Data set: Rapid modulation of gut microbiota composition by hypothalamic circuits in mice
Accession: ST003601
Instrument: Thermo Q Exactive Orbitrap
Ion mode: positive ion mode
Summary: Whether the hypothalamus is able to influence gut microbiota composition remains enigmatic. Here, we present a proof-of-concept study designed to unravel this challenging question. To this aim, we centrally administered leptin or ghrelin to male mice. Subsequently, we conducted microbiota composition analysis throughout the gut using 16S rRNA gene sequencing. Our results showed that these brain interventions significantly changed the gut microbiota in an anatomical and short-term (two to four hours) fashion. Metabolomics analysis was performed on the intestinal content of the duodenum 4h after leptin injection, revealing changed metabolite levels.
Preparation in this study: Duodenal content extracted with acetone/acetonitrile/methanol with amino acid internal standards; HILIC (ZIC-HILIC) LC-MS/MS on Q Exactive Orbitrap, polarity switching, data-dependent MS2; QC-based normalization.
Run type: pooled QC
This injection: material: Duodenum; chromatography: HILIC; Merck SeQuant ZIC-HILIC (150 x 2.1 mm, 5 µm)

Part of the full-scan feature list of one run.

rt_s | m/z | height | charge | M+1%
147 | 161.092 | 1.4e5 | - | -
147 | 258.145 | 1.4e5 | - | -
147 | 376.219 | 7.9e4 | - | -
147 | 486.292 | 7.2e4 | - | -
147 | 544.313 | 6.8e4 | - | -
147 | 557.361 | 6.4e4 | - | -
147 | 450.270 | 5.2e4 | - | -
147 | 185.103 | 3.0e4 | - | -
151 | 123.085 | 9.0e5 | - | -
151 | 362.203 | 6.9e5 | - | -
151 | 256.129 | 2.3e5 | - | -
151 | 434.238 | 9.2e4 | - | -
151 | 388.153 | 6.7e4 | - | -
151 | 540.338 | 4.6e4 | - | -
151 | 83.049 | 3.8e4 | - | -
151 | 287.160 | 3.5e4 | - | -
154 | 529.294 | 5.3e5 | 1 | 30
154 | 147.076 | 2.1e5 | - | -
154 | 573.357 | 4.4e4 | - | -
154 | 223.169 | 4.2e4 | - | -
154 | 105.953 | 3.7e4 | - | -
154 | 770.569 | 3.4e4 | - | -
154 | 211.108 | 2.6e4 | - | -
157 | 403.218 | 6.6e5 | - | -
157 | 224.083 | 6.3e5 | - | -
157 | 146.027 | 3.2e5 | - | -
157 | 321.111 | 3.0e5 | - | -
157 | 67.042 | 2.8e5 | - | -
157 | 276.101 | 2.3e5 | - | -
157 | 513.298 | 2.2e5 | 1 | 31
157 | 788.543 | 2.0e5 | 1 | 48
157 | 371.228 | 2.0e5 | - | -
157 | 226.081 | 1.7e5 | - | -
157 | 790.558 | 1.1e5 | 1 | 33
157 | 534.309 | 9.5e4 | - | -
157 | 484.313 | 8.5e4 | - | -
157 | 226.144 | 8.3e4 | - | -
157 | 411.260 | 7.2e4 | - | -
157 | 318.166 | 6.2e4 | - | -
157 | 431.250 | 6.0e4 | - | -
157 | 148.060 | 4.2e4 | - | -
157 | 174.149 | 4.1e4 | - | -
157 | 337.273 | 4.0e4 | - | -
157 | 151.087 | 3.7e4 | - | -
157 | 470.297 | 3.6e4 | - | -
157 | 277.200 | 2.9e4 | - | -
157 | 160.133 | 2.8e4 | - | -
157 | 207.159 | 2.6e4 | - | -
157 | 330.279 | 2.6e4 | - | -
157 | 83.075 | 2.3e4 | - | -
160 | 102.091 | 5.5e5 | - | -
160 | 189.087 | 3.5e5 | - | -
160 | 171.084 | 1.9e5 | - | -
160 | 512.307 | 1.5e5 | - | -
160 | 150.077 | 1.1e5 | - | -
160 | 114.055 | 1.1e5 | - | -
160 | 666.384 | 1.1e5 | - | -
160 | 309.075 | 6.4e4 | - | -
160 | 746.568 | 6.4e4 | - | -
160 | 173.085 | 6.1e4 | - | -
160 | 442.265 | 5.8e4 | - | -
160 | 520.270 | 4.7e4 | - | -
160 | 292.048 | 4.1e4 | - | -
160 | 97.040 | 3.6e4 | - | -
160 | 389.185 | 3.4e4 | - | -
160 | 165.112 | 3.4e4 | - | -
160 | 125.076 | 2.2e4 | - | -
164 | 466.316 | 1.0e6 | 1 | 30
164 | 83.058 | 4.3e5 | - | -
164 | 83.040 | 2.0e5 | - | -
164 | 152.054 | 7.8e4 | - | -
167 | 130.050 | 4.7e5 | - | -
167 | 416.213 | 4.4e5 | 1 | 16
167 | 335.212 | 1.9e5 | - | -
167 | 498.324 | 1.8e5 | - | -
167 | 433.240 | 1.5e5 | - | -
167 | 438.269 | 1.1e5 | - | -
167 | 718.537 | 8.0e4 | 1 | 43
167 | 166.050 | 3.4e4 | - | -
167 | 148.112 | 2.6e4 | - | -
170 | 84.057 | 5.5e5 | - | -
170 | 184.060 | 4.5e5 | 1 | 12
170 | 163.057 | 3.5e5 | - | -
170 | 294.206 | 2.8e5 | - | -
170 | 229.118 | 2.3e5 | - | -
170 | 228.086 | 1.8e5 | - | -
170 | 510.328 | 1.5e5 | 1 | 26
170 | 201.123 | 1.5e5 | - | -
170 | 627.367 | 1.1e5 | - | -
170 | 189.123 | 1.0e5 | - | -
170 | 316.186 | 1.0e5 | - | -
170 | 300.191 | 9.6e4 | - | -
170 | 175.107 | 8.3e4 | - | -
170 | 199.108 | 7.7e4 | - | -
170 | 346.197 | 5.6e4 | - | -
170 | 388.207 | 5.4e4 | - | -
170 | 171.113 | 5.1e4 | - | -
170 | 273.144 | 3.6e4 | - | -
170 | 144.138 | 3.3e4 | - | -
170 | 157.170 | 3.3e4 | - | -
